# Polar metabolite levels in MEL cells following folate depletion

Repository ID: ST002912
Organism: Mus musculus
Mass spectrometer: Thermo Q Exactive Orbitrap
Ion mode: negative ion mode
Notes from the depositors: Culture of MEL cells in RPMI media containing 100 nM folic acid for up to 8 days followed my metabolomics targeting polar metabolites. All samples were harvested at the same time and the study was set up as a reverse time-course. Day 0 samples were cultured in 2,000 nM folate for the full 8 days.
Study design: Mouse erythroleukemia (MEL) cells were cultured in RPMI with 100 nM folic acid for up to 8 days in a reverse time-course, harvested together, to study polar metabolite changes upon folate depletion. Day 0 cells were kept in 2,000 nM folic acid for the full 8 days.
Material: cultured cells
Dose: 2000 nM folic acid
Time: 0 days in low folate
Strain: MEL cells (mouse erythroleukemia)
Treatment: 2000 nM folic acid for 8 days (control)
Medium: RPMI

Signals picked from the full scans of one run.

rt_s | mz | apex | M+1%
668 | 274.142 | 7.3e4 | -
668 | 505.618 | 6.8e4 | -
668 | 543.435 | 6.8e4 | -
668 | 841.941 | 6.3e4 | -
668 | 505.689 | 6.2e4 | -
668 | 801.436 | 5.7e4 | -
668 | 506.301 | 5.3e4 | -
668 | 501.219 | 5.1e4 | -
670 | 281.464 | 2.6e5 | -
670 | 439.098 | 1.3e5 | -
670 | 295.087 | 1.3e5 | -
670 | 477.493 | 1.2e5 | -
670 | 539.450 | 1.1e5 | -
670 | 217.036 | 1.0e5 | -
670 | 465.478 | 8.7e4 | -
670 | 80.965 | 8.3e4 | -
670 | 623.949 | 6.6e4 | -
670 | 168.082 | 5.7e4 | -
670 | 154.088 | 5.0e4 | -
673 | 308.979 | 4.7e5 | -
673 | 272.001 | 3.5e5 | -
673 | 135.035 | 1.8e5 | -
673 | 735.984 | 1.1e5 | -
673 | 125.900 | 1.1e5 | -
673 | 367.488 | 9.0e4 | -
673 | 554.494 | 7.3e4 | -
673 | 323.030 | 6.7e4 | -
673 | 244.962 | 5.4e4 | -
673 | 448.006 | 4.5e4 | -
673 | 126.020 | 4.2e4 | -
673 | 135.045 | 3.5e4 | -
673 | 155.072 | 3.4e4 | -
675 | 174.013 | 1.4e5 | -
675 | 116.072 | 1.2e5 | -
675 | 211.002 | 1.1e5 | -
675 | 390.956 | 7.9e4 | -
675 | 466.004 | 7.6e4 | -
675 | 199.171 | 6.7e4 | -
675 | 247.046 | 6.6e4 | -
675 | 304.983 | 6.1e4 | -
675 | 269.249 | 6.1e4 | -
675 | 190.012 | 5.9e4 | -
675 | 519.192 | 4.9e4 | -
675 | 382.040 | 4.1e4 | -
675 | 72.970 | 3.0e4 | -
675 | 505.177 | 2.8e4 | -
677 | 182.997 | 5.1e5 | -
677 | 310.989 | 3.8e5 | -
677 | 309.507 | 3.1e5 | -
677 | 415.038 | 2.2e5 | -
677 | 349.023 | 2.0e5 | -
677 | 135.036 | 1.8e5 | -
677 | 338.041 | 1.5e5 | -
677 | 172.002 | 1.2e5 | -
677 | 587.033 | 1.1e5 | -
677 | 381.032 | 7.9e4 | -
677 | 456.994 | 7.6e4 | -
677 | 620.024 | 5.8e4 | -
677 | 171.103 | 5.7e4 | -
677 | 134.988 | 5.6e4 | -
677 | 123.057 | 4.8e4 | -
677 | 145.062 | 4.4e4 | -
677 | 361.009 | 4.4e4 | -
677 | 73.030 | 4.2e4 | -
680 | 407.029 | 3.7e5 | 12
680 | 393.009 | 3.5e5 | -
680 | 388.967 | 3.2e5 | -
680 | 390.038 | 2.3e5 | -
680 | 425.040 | 2.0e5 | -
680 | 228.997 | 1.5e5 | -
680 | 309.993 | 1.4e5 | -
680 | 323.077 | 1.1e5 | -
680 | 406.033 | 1.0e5 | -
680 | 389.018 | 9.6e4 | -
680 | 387.971 | 7.1e4 | -
680 | 91.022 | 7.1e4 | -
680 | 127.898 | 5.8e4 | -
680 | 127.999 | 5.8e4 | -
680 | 157.012 | 5.4e4 | -
680 | 134.979 | 4.9e4 | -
680 | 466.945 | 4.8e4 | -
680 | 94.978 | 4.7e4 | -
680 | 160.062 | 3.2e4 | -
680 | 221.155 | 2.9e4 | -
680 | 104.036 | 2.8e4 | -
682 | 303.084 | 2.5e5 | -
682 | 362.052 | 1.1e5 | -
682 | 182.059 | 4.7e4 | -
682 | 422.040 | 4.1e4 | -
682 | 200.021 | 4.1e4 | -
682 | 384.052 | 4.1e4 | -
682 | 114.937 | 3.8e4 | -
682 | 424.043 | 3.7e4 | -
682 | 366.069 | 3.0e4 | -
682 | 235.171 | 2.9e4 | -
684 | 349.056 | 4.1e5 | 10
684 | 467.046 | 1.5e5 | -
684 | 175.035 | 1.4e5 | -
684 | 125.900 | 9.9e4 | -
684 | 380.016 | 5.7e4 | -
684 | 378.983 | 5.0e4 | -
684 | 401.059 | 4.8e4 | -
684 | 787.995 | 4.5e4 | -
684 | 220.179 | 3.2e4 | -
684 | 347.027 | 3.0e4 | -
684 | 137.987 | 2.7e4 | -
687 | 429.089 | 4.0e5 | 11
687 | 331.009 | 3.7e5 | -
687 | 347.003 | 2.9e5 | -
687 | 232.953 | 2.2e5 | -
687 | 328.993 | 1.8e5 | -
687 | 199.002 | 1.6e5 | -
687 | 357.001 | 1.5e5 | -
687 | 132.031 | 1.3e5 | -
687 | 435.056 | 1.2e5 | -
687 | 160.963 | 1.2e5 | -
687 | 519.054 | 1.2e5 | -
687 | 377.014 | 1.0e5 | -
687 | 239.004 | 9.1e4 | -
687 | 445.017 | 7.7e4 | -
687 | 302.011 | 7.3e4 | -
687 | 359.004 | 7.1e4 | -
687 | 428.086 | 5.9e4 | -
687 | 281.005 | 5.8e4 | -
687 | 136.965 | 5.4e4 | -
687 | 135.037 | 4.9e4 | -
687 | 337.001 | 4.2e4 | -
687 | 140.036 | 4.2e4 | -
687 | 135.083 | 3.9e4 | -
687 | 400.995 | 3.3e4 | -
687 | 163.062 | 3.3e4 | -
687 | 112.936 | 3.2e4 | -
687 | 356.389 | 3.1e4 | -
687 | 220.971 | 2.7e4 | -
689 | 373.102 | 3.6e5 | 16
689 | 96.978 | 2.4e5 | -
689 | 361.019 | 1.7e5 | -
689 | 535.086 | 1.5e5 | 45
689 | 213.008 | 9.2e4 | -
689 | 262.964 | 7.3e4 | -
689 | 360.106 | 6.6e4 | -
689 | 288.960 | 6.4e4 | -
689 | 310.931 | 5.9e4 | -
689 | 157.088 | 5.7e4 | -
689 | 241.013 | 4.9e4 | -
689 | 447.064 | 4.8e4 | -
689 | 393.050 | 4.2e4 | -
689 | 187.098 | 4.2e4 | -
689 | 235.047 | 4.1e4 | -
689 | 127.052 | 4.1e4 | -
689 | 254.992 | 3.0e4 | -
689 | 175.062 | 2.9e4 | -
689 | 99.020 | 2.5e4 | -
689 | 282.253 | 2.5e4 | -
691 | 125.025 | 1.0e5 | -
691 | 206.968 | 9.5e4 | -
691 | 226.943 | 7.4e4 | -
691 | 371.540 | 6.5e4 | -
691 | 203.057 | 6.5e4 | -
691 | 169.099 | 6.4e4 | -
691 | 143.072 | 5.4e4 | -
691 | 186.047 | 5.4e4 | -
691 | 239.141 | 4.4e4 | -
691 | 188.021 | 4.1e4 | -
691 | 366.938 | 4.1e4 | -
691 | 173.082 | 3.9e4 | -
691 | 744.088 | 3.0e4 | -
694 | 402.013 | 3.7e5 | -
694 | 108.997 | 5.0e4 | -
694 | 159.067 | 4.7e4 | -
694 | 144.031 | 4.1e4 | -
694 | 177.041 | 3.6e4 | -
694 | 305.053 | 3.6e4 | -
694 | 490.050 | 3.5e4 | -
694 | 114.952 | 3.3e4 | -
694 | 218.031 | 3.3e4 | -
694 | 181.015 | 3.0e4 | -
694 | 169.992 | 2.3e4 | -
696 | 289.069 | 2.7e5 | -
696 | 349.043 | 1.4e5 | -
696 | 281.071 | 1.4e5 | -
696 | 125.901 | 1.1e5 | -
696 | 136.965 | 6.7e4 | -
696 | 271.058 | 6.1e4 | -
696 | 201.136 | 3.7e4 | -
696 | 487.202 | 3.6e4 | -
696 | 154.960 | 3.6e4 | -
696 | 288.132 | 3.3e4 | -
696 | 211.098 | 2.8e4 | -
696 | 153.990 | 2.8e4 | -
696 | 137.987 | 2.5e4 | -
696 | 314.031 | 2.4e4 | -
698 | 123.902 | 2.8e5 | -
698 | 261.074 | 1.0e5 | -
698 | 254.016 | 8.1e4 | -
698 | 194.906 | 6.6e4 | -
698 | 134.865 | 5.0e4 | -
698 | 243.063 | 4.2e4 | -
698 | 130.999 | 4.0e4 | -
698 | 154.088 | 3.4e4 | -
698 | 440.134 | 3.0e4 | -
698 | 248.974 | 2.2e4 | -
701 | 118.999 | 2.2e5 | -
701 | 226.997 | 1.7e5 | -
701 | 175.017 | 9.7e4 | -
701 | 175.019 | 8.5e4 | -
701 | 265.149 | 8.3e4 | -
701 | 189.005 | 5.1e4 | -
701 | 386.067 | 4.6e4 | -
701 | 208.986 | 4.0e4 | -
701 | 441.182 | 4.0e4 | -
701 | 257.968 | 3.7e4 | -
701 | 380.049 | 3.6e4 | -
701 | 204.914 | 3.3e4 | -
701 | 175.102 | 3.2e4 | -
701 | 236.005 | 3.1e4 | -
701 | 138.942 | 3.0e4 | -
701 | 152.981 | 2.3e4 | -
701 | 295.032 | 2.2e4 | -
701 | 182.010 | 2.2e4 | -
703 | 431.101 | 3.2e5 | 15
703 | 368.057 | 2.2e5 | 26
703 | 177.029 | 2.1e5 | -
703 | 253.003 | 1.2e5 | -
703 | 359.044 | 1.1e5 | -
703 | 132.868 | 9.3e4 | -
703 | 173.958 | 6.8e4 | -
703 | 338.068 | 6.7e4 | -
703 | 144.067 | 6.0e4 | -
703 | 174.955 | 5.7e4 | -
703 | 432.085 | 5.5e4 | -
703 | 149.010 | 5.0e4 | -
703 | 206.031 | 5.0e4 | -
703 | 501.218 | 4.9e4 | -
703 | 91.040 | 3.6e4 | -
703 | 197.007 | 3.3e4 | -
703 | 364.987 | 3.2e4 | -
703 | 158.945 | 3.1e4 | -
703 | 136.950 | 3.1e4 | -
703 | 242.962 | 2.7e4 | -
703 | 235.171 | 2.6e4 | -
703 | 154.051 | 2.5e4 | -
703 | 298.915 | 2.3e4 | -
703 | 127.015 | 2.2e4 | -
703 | 127.077 | 2.2e4 | -
705 | 288.085 | 7.1e4 | -
705 | 294.030 | 5.6e4 | -
705 | 326.189 | 3.8e4 | -
705 | 235.954 | 2.8e4 | -
705 | 93.035 | 2.7e4 | -
705 | 153.031 | 2.3e4 | -
708 | 300.048 | 1.7e5 | -
708 | 256.978 | 7.6e4 | -
708 | 115.077 | 6.1e4 | -
708 | 188.940 | 5.7e4 | -
708 | 208.935 | 5.4e4 | -
708 | 238.021 | 5.3e4 | -
708 | 136.965 | 4.9e4 | -
708 | 468.960 | 4.7e4 | -
708 | 116.929 | 3.9e4 | -
708 | 407.987 | 3.8e4 | -
708 | 174.963 | 3.6e4 | -
708 | 131.072 | 2.9e4 | -
708 | 505.962 | 2.7e4 | -
708 | 233.155 | 2.3e4 | -
709 | 509.935 | 4.0e4 | 22
710 | 487.953 | 4.8e5 | 25
710 | 252.478 | 3.2e5 | 19
710 | 244.471 | 1.7e5 | -
710 | 386.018 | 1.6e5 | -
710 | 187.025 | 1.6e5 | -
710 | 278.999 | 1.4e5 | -
710 | 258.922 | 7.7e4 | -
710 | 143.035 | 7.6e4 | -
710 | 380.545 | 5.1e4 | -
710 | 306.051 | 4.5e4 | -
710 | 253.477 | 4.2e4 | -
710 | 355.981 | 3.9e4 | -
710 | 278.003 | 3.8e4 | -
710 | 228.994 | 3.6e4 | -
710 | 76.992 | 2.9e4 | -
710 | 164.984 | 2.6e4 | -
710 | 201.077 | 2.5e4 | -
710 | 245.067 | 2.2e4 | -
712 | 405.074 | 2.3e5 | 16
712 | 338.006 | 1.1e5 | -
712 | 166.044 | 4.1e4 | -
712 | 170.977 | 3.8e4 | -
712 | 276.933 | 3.5e4 | -
712 | 177.041 | 3.2e4 | -
712 | 118.952 | 3.1e4 | -
715 | 452.084 | 3.8e5 | 16
715 | 343.009 | 3.5e5 | 8
715 | 78.959 | 3.2e5 | -
715 | 236.024 | 3.0e5 | -
715 | 244.953 | 2.9e5 | -
715 | 306.068 | 2.3e5 | 25
715 | 225.538 | 2.2e5 | -
715 | 322.931 | 1.3e5 | -
715 | 655.114 | 8.5e4 | -
715 | 359.003 | 7.1e4 | -
715 | 198.992 | 7.0e4 | -
715 | 636.135 | 5.6e4 | -
715 | 226.943 | 5.4e4 | -
715 | 152.535 | 4.9e4 | -
715 | 391.984 | 4.9e4 | -
715 | 367.067 | 4.4e4 | -
715 | 549.549 | 4.2e4 | -
715 | 336.900 | 3.6e4 | -
715 | 151.052 | 3.5e4 | -
715 | 235.027 | 3.3e4 | -
715 | 148.965 | 3.3e4 | -
715 | 212.003 | 3.0e4 | -
715 | 323.063 | 2.9e4 | -
715 | 173.046 | 2.8e4 | -
715 | 309.081 | 2.8e4 | -
717 | 633.132 | 4.5e5 | 21
717 | 306.571 | 4.2e5 | -
717 | 275.089 | 2.6e5 | 12
717 | 356.977 | 1.4e5 | -
717 | 617.156 | 8.1e4 | -
717 | 210.034 | 7.2e4 | -
717 | 649.099 | 6.4e4 | -
717 | 189.041 | 4.4e4 | -
717 | 158.010 | 3.5e4 | -
717 | 225.008 | 3.2e4 | -
717 | 677.095 | 3.0e4 | -
717 | 333.030 | 2.7e4 | -
717 | 170.083 | 2.6e4 | -
717 | 160.062 | 2.6e4 | -
717 | 203.044 | 2.5e4 | -
717 | 140.979 | 2.3e4 | -
719 | 390.983 | 3.6e5 | -
719 | 312.009 | 3.3e5 | -
719 | 293.535 | 2.1e5 | 23
719 | 389.987 | 9.4e4 | -
719 | 175.033 | 6.9e4 | -
719 | 219.052 | 5.4e4 | -
719 | 94.978 | 4.5e4 | -
719 | 667.069 | 3.6e4 | -
719 | 147.067 | 3.5e4 | -
719 | 188.021 | 3.5e4 | -
719 | 135.045 | 3.2e4 | -
719 | 221.155 | 2.8e4 | -
719 | 155.072 | 2.6e4 | -
722 | 198.955 | 1.6e5 | -
722 | 348.918 | 1.2e5 | -
722 | 297.154 | 5.7e4 | -
722 | 250.948 | 5.1e4 | -
722 | 197.959 | 4.5e4 | -
722 | 610.061 | 3.4e4 | -
722 | 210.008 | 2.8e4 | -
724 | 261.073 | 4.9e5 | 10
724 | 270.940 | 3.5e5 | -
724 | 287.954 | 3.4e5 | -
724 | 209.977 | 3.2e5 | -
724 | 78.959 | 2.6e5 | -
724 | 366.929 | 2.4e5 | -
724 | 281.016 | 2.3e5 | -
724 | 229.047 | 1.5e5 | -
724 | 289.950 | 1.3e5 | -
724 | 116.983 | 1.1e5 | -
724 | 132.995 | 9.0e4 | -
724 | 269.943 | 8.8e4 | -
724 | 89.992 | 8.1e4 | -
724 | 290.947 | 7.7e4 | -
724 | 211.973 | 7.6e4 | -
724 | 138.988 | 7.4e4 | -
724 | 558.040 | 6.4e4 | -
724 | 365.932 | 6.2e4 | -
724 | 212.970 | 4.8e4 | -
724 | 263.005 | 3.7e4 | -
724 | 90.992 | 3.5e4 | -
724 | 673.158 | 3.0e4 | -
726 | 232.010 | 1.7e5 | -
726 | 258.976 | 1.2e5 | 22
726 | 314.947 | 7.9e4 | -
726 | 594.929 | 6.1e4 | -
726 | 128.968 | 4.5e4 | -
726 | 542.890 | 3.9e4 | -
726 | 445.018 | 3.9e4 | -
726 | 223.010 | 3.0e4 | -
726 | 487.203 | 2.7e4 | -
726 | 99.020 | 2.6e4 | -
726 | 220.179 | 2.4e4 | -
726 | 516.424 | 2.1e4 | -
728 | 518.959 | 1.6e5 | 28
729 | 493.947 | 4.5e5 | 45
729 | 520.909 | 2.6e5 | -
729 | 526.913 | 2.5e5 | 23
729 | 496.990 | 2.3e5 | -
729 | 436.942 | 1.1e5 | -
729 | 259.951 | 9.9e4 | -
729 | 398.957 | 7.9e4 | -
729 | 299.957 | 7.9e4 | -
729 | 252.915 | 7.0e4 | -
729 | 260.967 | 5.5e4 | -
729 | 512.922 | 5.0e4 | 45
729 | 160.026 | 4.1e4 | -
729 | 501.936 | 4.0e4 | -
